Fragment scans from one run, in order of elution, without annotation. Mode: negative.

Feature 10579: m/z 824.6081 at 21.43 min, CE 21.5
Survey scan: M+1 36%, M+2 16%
```
100.932 | 12,
115.919 | 47,
158.975 | 100,
277.217 | 13,
292.684 | 5,
313.976 | 5,
483.424 | 5,
824.615 | 14
```

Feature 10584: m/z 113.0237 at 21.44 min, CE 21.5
```
68.994 | 100
```

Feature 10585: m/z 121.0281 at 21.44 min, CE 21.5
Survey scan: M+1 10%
```
70.459 | 10,
70.463 | 14,
94.028 | 3,
98.302 | 3,
121.028 | 100
```

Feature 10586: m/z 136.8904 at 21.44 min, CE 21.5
```
82.933 | 4,
93.033 | 19,
93.044 | 9,
136.890 | 100
```

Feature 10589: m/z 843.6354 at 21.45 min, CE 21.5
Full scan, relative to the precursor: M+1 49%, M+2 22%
```
89.078 | 84,
175.830 | 100,
232.757 | 95,
252.976 | 94,
694.897 | 98
```

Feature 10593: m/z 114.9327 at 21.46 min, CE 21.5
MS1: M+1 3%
```
68.994 | 31,
93.957 | 2,
97.930 | 11,
99.924 | 68,
102.904 | 2,
114.933 | 100
```

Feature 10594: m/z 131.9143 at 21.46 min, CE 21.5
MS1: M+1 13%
```
99.924 | 12,
100.932 | 5,
115.919 | 100
```

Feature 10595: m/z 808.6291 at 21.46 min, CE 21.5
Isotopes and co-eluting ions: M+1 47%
```
68.994 | 11,
112.984 | 100
```

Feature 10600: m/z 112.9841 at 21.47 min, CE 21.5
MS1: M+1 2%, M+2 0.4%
```
68.994 | 100,
69.933 | 2,
112.984 | 10
```

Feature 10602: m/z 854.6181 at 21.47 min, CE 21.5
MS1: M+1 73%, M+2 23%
```
99.924 | 3,
100.932 | 12,
115.919 | 37,
158.974 | 100
```

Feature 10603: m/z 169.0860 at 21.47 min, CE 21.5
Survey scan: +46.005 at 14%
```
54.930 | 7,
71.049 | 10,
125.059 | 8,
125.096 | 100,
126.080 | 7,
159.117 | 7,
169.086 | 47
```

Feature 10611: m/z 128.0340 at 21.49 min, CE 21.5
```
58.781 | 9,
69.677 | 100,
83.634 | 7,
88.730 | 8,
97.269 | 9,
128.034 | 41
```

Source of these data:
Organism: Solanum lycopersicum
Acquired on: Thermo Q Exactive Plus Orbitrap
Treatment: hypoxia (48 h waterlogging)
Extract: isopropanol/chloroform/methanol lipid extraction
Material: roots
Method: C30 reversed phase, negative mode
Strain: Moneymaker
Run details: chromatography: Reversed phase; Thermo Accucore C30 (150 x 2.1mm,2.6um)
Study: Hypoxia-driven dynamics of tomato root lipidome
